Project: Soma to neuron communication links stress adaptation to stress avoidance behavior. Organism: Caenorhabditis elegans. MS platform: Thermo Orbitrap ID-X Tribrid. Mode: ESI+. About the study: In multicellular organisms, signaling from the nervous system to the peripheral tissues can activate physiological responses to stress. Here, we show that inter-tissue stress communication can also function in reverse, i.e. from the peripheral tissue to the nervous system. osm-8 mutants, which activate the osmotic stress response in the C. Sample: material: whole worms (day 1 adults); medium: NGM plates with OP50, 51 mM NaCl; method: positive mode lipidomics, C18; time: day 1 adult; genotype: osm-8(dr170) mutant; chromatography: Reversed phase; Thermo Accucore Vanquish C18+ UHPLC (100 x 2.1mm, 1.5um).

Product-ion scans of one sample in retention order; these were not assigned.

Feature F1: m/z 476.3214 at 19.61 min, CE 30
326.257 ... 3220
102.128 ... 5126
88.112 ... 9999
59.060 ... 4787

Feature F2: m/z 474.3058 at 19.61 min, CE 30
357.166 ... 2700
148.952 ... 2248
108.283 ... 2175
88.112 ... 9999
81.706 ... 2514
54.208 ... 2370

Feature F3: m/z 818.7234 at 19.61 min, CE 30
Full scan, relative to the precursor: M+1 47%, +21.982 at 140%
644.296 ... 3963
184.073 ... 6499
127.126 ... 5394
88.112 ... 9999
86.895 ... 3303

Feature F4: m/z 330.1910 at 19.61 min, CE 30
119.150 ... 5771
94.885 ... 5595
90.018 ... 5615
88.112 ... 9999

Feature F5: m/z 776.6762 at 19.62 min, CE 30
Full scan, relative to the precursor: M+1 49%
728.677 ... 8432
440.768 ... 5122
260.851 ... 4253
184.073 ... 6728
133.086 ... 4580
131.953 ... 4960
89.060 ... 9999

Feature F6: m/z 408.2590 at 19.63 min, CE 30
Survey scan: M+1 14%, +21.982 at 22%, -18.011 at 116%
279.890 ... 9999
195.122 ... 7450
155.136 ... 9608
121.960 ... 9418
118.027 ... 7641
88.112 ... 9345

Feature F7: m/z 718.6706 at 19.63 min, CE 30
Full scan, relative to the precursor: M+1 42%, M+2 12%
339.290 ... 4736
283.278 ... 757
282.279 ... 9999
109.101 ... 716

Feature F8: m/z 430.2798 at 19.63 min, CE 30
406.432 ... 1958
245.129 ... 1999
230.877 ... 1907
88.112 ... 9999

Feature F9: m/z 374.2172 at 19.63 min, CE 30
252.067 ... 2387
156.931 ... 2112
88.112 ... 9999
59.060 ... 2759

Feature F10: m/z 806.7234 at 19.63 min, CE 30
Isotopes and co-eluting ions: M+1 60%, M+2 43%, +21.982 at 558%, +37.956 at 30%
623.308 ... 3787
207.095 ... 4304
184.073 ... 5843
94.132 ... 3217
88.112 ... 9999

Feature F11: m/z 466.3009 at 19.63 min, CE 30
375.347 ... 5190
88.112 ... 9999

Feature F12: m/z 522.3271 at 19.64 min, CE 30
383.524 ... 2496
322.175 ... 2934
134.503 ... 2265
120.630 ... 2419
102.128 ... 4323
88.112 ... 9999
71.533 ... 2678
59.709 ... 2235

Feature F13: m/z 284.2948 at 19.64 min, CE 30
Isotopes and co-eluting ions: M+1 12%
284.296 ... 9999
133.474 ... 1726
112.378 ... 1869
111.226 ... 1523
93.941 ... 1559
84.085 ... 1564
82.265 ... 1650
61.359 ... 1914

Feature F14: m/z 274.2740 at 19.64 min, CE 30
274.274 ... 9999
239.127 ... 1417
221.116 ... 1197
105.127 ... 1136
94.867 ... 1047
54.912 ... 1307

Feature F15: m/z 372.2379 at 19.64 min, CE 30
268.932 ... 1985
102.128 ... 2187
88.112 ... 9999
74.096 ... 2407

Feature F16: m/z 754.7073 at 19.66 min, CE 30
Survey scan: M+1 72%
209.470 ... 7875
166.846 ... 9843
136.548 ... 8876
119.640 ... 9999
88.112 ... 8554

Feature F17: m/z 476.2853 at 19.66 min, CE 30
118.044 ... 3674
111.044 ... 3576
102.128 ... 6137
88.112 ... 9999
59.060 ... 6596

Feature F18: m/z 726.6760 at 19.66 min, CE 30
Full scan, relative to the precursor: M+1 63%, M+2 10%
634.572 ... 8232
623.928 ... 8217
431.789 ... 9999
335.282 ... 8485
125.043 ... 8798
93.859 ... 8388
83.023 ... 8647

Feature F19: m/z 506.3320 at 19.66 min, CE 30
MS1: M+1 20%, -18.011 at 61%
151.015 ... 1378
102.128 ... 2468
88.112 ... 9999
59.060 ... 1733

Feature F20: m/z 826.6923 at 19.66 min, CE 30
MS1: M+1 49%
646.165 ... 3696
583.469 ... 7734
569.460 ... 9999
505.427 ... 4843
421.502 ... 3508
386.026 ... 4001
184.076 ... 4448
123.117 ... 6240
121.101 ... 7485
119.086 ... 4113
109.101 ... 5703
97.101 ... 4199
95.085 ... 5561
93.069 ... 4814

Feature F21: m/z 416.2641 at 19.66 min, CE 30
195.891 ... 2856
102.128 ... 3034
88.112 ... 9999
59.061 ... 3933

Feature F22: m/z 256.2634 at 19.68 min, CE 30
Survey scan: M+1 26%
256.263 ... 9999
194.008 ... 1222
116.935 ... 771
77.033 ... 800

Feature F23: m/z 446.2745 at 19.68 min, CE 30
271.269 ... 1432
102.128 ... 1682
88.112 ... 9999
69.015 ... 1242

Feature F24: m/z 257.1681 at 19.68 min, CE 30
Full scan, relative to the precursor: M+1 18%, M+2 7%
257.167 ... 9999
201.104 ... 994
122.939 ... 1048
96.996 ... 1278
86.981 ... 965

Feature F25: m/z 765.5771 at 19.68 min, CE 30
530.049 ... 751
507.433 ... 1373
410.107 ... 801
103.131 ... 1316
102.128 ... 9999
81.062 ... 792

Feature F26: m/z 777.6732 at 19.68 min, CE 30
140.802 ... 8896
102.488 ... 9999

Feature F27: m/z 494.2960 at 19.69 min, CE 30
103.130 ... 2683
102.128 ... 9999
88.112 ... 2055
59.060 ... 2219

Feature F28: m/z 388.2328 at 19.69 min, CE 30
119.921 ... 1000
102.128 ... 1523
88.112 ... 9999
82.933 ... 1089

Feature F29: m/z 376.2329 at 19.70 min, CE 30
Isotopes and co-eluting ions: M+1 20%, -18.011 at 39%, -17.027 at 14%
268.832 ... 3071
250.886 ... 3415
99.044 ... 3047
97.030 ... 3132
89.950 ... 2910
88.112 ... 9999
71.035 ... 3757
69.101 ... 3198

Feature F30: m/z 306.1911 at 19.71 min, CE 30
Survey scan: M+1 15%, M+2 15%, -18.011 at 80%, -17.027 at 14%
125.818 ... 8637
107.565 ... 8720
101.994 ... 9159
76.457 ... 9472
75.571 ... 9315
70.976 ... 9999

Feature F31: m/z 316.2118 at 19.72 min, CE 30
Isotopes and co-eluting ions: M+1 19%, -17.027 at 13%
316.213 ... 9169
208.870 ... 5170
128.070 ... 5829
98.060 ... 6020
88.112 ... 9999
62.052 ... 5380

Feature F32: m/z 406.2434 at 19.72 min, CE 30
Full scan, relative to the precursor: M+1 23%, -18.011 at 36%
173.670 ... 3081
116.489 ... 2800
94.631 ... 2783
88.112 ... 9999
73.850 ... 3244
52.524 ... 2956
52.255 ... 2844

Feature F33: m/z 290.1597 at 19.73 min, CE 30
205.986 ... 4240
187.979 ... 6044
169.086 ... 9999

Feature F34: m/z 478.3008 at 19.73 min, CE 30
164.161 ... 110
93.074 ... 128
89.115 ... 126
88.112 ... 9999

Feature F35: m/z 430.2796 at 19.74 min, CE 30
359.474 ... 2245
210.935 ... 2301
179.388 ... 1900
102.128 ... 2683
96.193 ... 1887
88.112 ... 9999

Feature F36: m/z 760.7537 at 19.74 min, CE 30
237.823 ... 5302
220.153 ... 4567
177.112 ... 6313
176.111 ... 4509
133.086 ... 5942
102.127 ... 9999
91.913 ... 4201
89.059 ... 7768

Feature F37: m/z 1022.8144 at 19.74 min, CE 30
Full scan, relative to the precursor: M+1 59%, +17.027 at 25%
724.463 ... 875
616.539 ... 1477
615.536 ... 9999
596.609 ... 932
467.783 ... 934
422.915 ... 958
376.801 ... 865
310.309 ... 2876
288.061 ... 939
107.147 ... 931

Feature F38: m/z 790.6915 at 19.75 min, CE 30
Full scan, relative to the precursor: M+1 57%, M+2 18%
681.789 ... 6596
269.750 ... 4990
184.072 ... 5395
159.799 ... 4572
144.000 ... 4677
133.086 ... 9999
109.101 ... 4699
89.060 ... 7328

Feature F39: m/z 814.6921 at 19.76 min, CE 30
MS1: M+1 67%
571.472 ... 7768
547.474 ... 6679
545.455 ... 3115
543.436 ... 6235
519.439 ... 9999
515.404 ... 3901
488.474 ... 3015
373.937 ... 2746
373.331 ... 3266
184.074 ... 3835
135.117 ... 5659
121.101 ... 6806
107.086 ... 4201
95.997 ... 2824
95.086 ... 6054
93.070 ... 5375

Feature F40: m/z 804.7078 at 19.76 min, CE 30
588.419 ... 6972
564.304 ... 7685
475.157 ... 7460
294.867 ... 8232
184.073 ... 9789
162.044 ... 7275
89.060 ... 9999

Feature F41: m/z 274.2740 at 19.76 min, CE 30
274.273 ... 9999
239.127 ... 1593
117.048 ... 1033
102.054 ... 1185
76.926 ... 1181

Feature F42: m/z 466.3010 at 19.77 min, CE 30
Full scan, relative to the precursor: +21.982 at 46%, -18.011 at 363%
275.841 ... 4819
121.048 ... 4682
91.813 ... 4379
88.112 ... 9999
59.815 ... 4921

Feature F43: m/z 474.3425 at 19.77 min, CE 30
221.273 ... 1815
147.002 ... 1971
88.112 ... 9999
59.060 ... 3786

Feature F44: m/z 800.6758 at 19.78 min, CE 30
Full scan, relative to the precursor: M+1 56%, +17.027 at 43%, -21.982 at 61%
557.469 ... 3701
543.451 ... 3850
533.456 ... 9999
184.074 ... 8105
143.907 ... 2964
135.118 ... 4628
121.101 ... 5493
95.086 ... 3745

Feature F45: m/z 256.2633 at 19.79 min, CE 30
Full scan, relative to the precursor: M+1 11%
256.263 ... 9999
194.009 ... 1055
183.982 ... 722
111.044 ... 776
106.970 ... 891
75.091 ... 736
64.032 ... 732
55.909 ... 748

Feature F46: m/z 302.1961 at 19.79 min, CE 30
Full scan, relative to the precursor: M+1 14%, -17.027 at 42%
247.559 ... 8366
223.938 ... 7911
193.257 ... 8005
162.158 ... 9999
82.389 ... 8561
76.695 ... 7499

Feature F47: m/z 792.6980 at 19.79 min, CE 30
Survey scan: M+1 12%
612.051 ... 8471
291.980 ... 6581
217.824 ... 7485
184.074 ... 9999
127.868 ... 7050
88.112 ... 7470

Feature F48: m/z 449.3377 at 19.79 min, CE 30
385.163 ... 1523
199.709 ... 1665
166.290 ... 1444
88.112 ... 5825
72.257 ... 1533
62.582 ... 1553
59.060 ... 9999
54.656 ... 1426

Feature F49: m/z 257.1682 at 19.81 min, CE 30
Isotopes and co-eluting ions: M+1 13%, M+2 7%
257.167 ... 9999
167.535 ... 1289
74.371 ... 1220
67.082 ... 1041
53.825 ... 1036

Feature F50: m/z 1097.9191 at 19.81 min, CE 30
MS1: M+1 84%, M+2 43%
955.232 ... 1778
644.669 ... 2138
604.549 ... 2187
603.531 ... 9999
310.311 ... 3296
299.758 ... 2076

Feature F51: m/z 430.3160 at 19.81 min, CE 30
192.862 ... 1450
102.127 ... 2905
88.112 ... 9999
74.096 ... 1626

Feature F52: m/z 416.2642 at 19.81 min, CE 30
102.128 ... 3213
88.112 ... 9999
74.096 ... 2590
59.060 ... 2345

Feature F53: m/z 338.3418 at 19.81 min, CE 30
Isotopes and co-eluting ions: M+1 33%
338.342 ... 9999
256.264 ... 7558
102.248 ... 4902
83.091 ... 3711
75.416 ... 3703

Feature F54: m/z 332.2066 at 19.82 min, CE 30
330.181 ... 6620
133.076 ... 8207
114.839 ... 5004
109.847 ... 5825
88.112 ... 9999

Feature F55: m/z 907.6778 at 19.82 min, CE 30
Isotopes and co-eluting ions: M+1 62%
907.684 ... 9999
605.457 ... 1452
396.277 ... 671
244.825 ... 745
172.167 ... 770

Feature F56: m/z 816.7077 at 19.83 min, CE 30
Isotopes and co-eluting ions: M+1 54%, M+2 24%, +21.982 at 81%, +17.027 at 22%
266.645 ... 7826
262.671 ... 7563
184.074 ... 8310
161.478 ... 8041
130.375 ... 9999

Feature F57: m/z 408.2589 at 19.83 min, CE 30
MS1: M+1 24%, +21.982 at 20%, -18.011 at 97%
168.446 ... 6547
133.086 ... 9999
57.837 ... 5507
55.050 ... 6357

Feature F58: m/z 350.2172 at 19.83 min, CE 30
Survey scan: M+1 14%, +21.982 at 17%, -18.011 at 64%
228.931 ... 8886
127.808 ... 8842
73.406 ... 8505
71.028 ... 9999
68.148 ... 8832
58.923 ... 8114

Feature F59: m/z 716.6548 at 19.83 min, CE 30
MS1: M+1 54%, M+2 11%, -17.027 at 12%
619.072 ... 3178
406.353 ... 3029
357.851 ... 3242
288.271 ... 3430
264.845 ... 4065
133.086 ... 8964
89.060 ... 9999

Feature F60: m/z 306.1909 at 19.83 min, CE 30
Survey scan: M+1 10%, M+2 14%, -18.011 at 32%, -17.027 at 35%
127.134 ... 8578
126.271 ... 8632
117.555 ... 9687
106.976 ... 9999
63.684 ... 9247
50.569 ... 9154

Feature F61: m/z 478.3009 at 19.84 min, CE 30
420.053 ... 100
380.442 ... 100
159.664 ... 103
88.112 ... 9999
79.846 ... 108
71.703 ... 114

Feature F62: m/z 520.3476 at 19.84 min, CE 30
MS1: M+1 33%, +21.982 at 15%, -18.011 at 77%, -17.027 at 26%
102.128 ... 3518
88.112 ... 9999
60.917 ... 2154
59.061 ... 3564

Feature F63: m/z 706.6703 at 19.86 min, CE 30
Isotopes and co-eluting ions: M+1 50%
551.332 ... 5170
160.219 ... 5771
142.581 ... 5903
88.112 ... 9999

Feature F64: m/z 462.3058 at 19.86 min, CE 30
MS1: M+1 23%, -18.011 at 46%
200.990 ... 2353
130.871 ... 2230
102.128 ... 7426
88.112 ... 9999

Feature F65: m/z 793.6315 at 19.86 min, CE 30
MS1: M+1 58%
793.625 ... 9999
789.184 ... 1180
227.089 ... 1120
218.749 ... 1073
84.977 ... 1282

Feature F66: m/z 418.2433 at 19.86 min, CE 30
189.199 ... 1931
102.127 ... 2422
88.112 ... 9999
74.096 ... 2108

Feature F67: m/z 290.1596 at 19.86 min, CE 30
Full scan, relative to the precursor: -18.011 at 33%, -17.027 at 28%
205.988 ... 8010
187.977 ... 8449
169.086 ... 9999
113.921 ... 5734

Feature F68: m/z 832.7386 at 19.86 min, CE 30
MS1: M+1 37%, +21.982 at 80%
562.423 ... 2590
411.493 ... 2685
184.074 ... 3217
141.047 ... 2004
88.112 ... 9999

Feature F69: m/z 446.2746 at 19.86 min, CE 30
258.553 ... 1417
173.312 ... 1510
142.777 ... 1484
102.128 ... 2536
88.112 ... 9999
86.868 ... 1311

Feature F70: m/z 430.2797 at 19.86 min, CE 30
279.831 ... 1770
239.236 ... 2766
88.112 ... 9999
59.060 ... 1758

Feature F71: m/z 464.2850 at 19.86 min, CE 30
397.064 ... 849
102.128 ... 1719
88.112 ... 2203
74.096 ... 9999

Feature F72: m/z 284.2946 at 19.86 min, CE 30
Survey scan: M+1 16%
284.294 ... 9999
188.736 ... 1683
123.291 ... 1670
121.897 ... 1537

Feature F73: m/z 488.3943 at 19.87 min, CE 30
117.157 ... 1711
102.128 ... 3073
88.112 ... 9999
59.060 ... 2329

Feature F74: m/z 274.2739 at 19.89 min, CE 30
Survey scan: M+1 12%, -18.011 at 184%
274.275 ... 9999
223.999 ... 1180
173.647 ... 1686
71.656 ... 1351
59.422 ... 1330
52.685 ... 1440
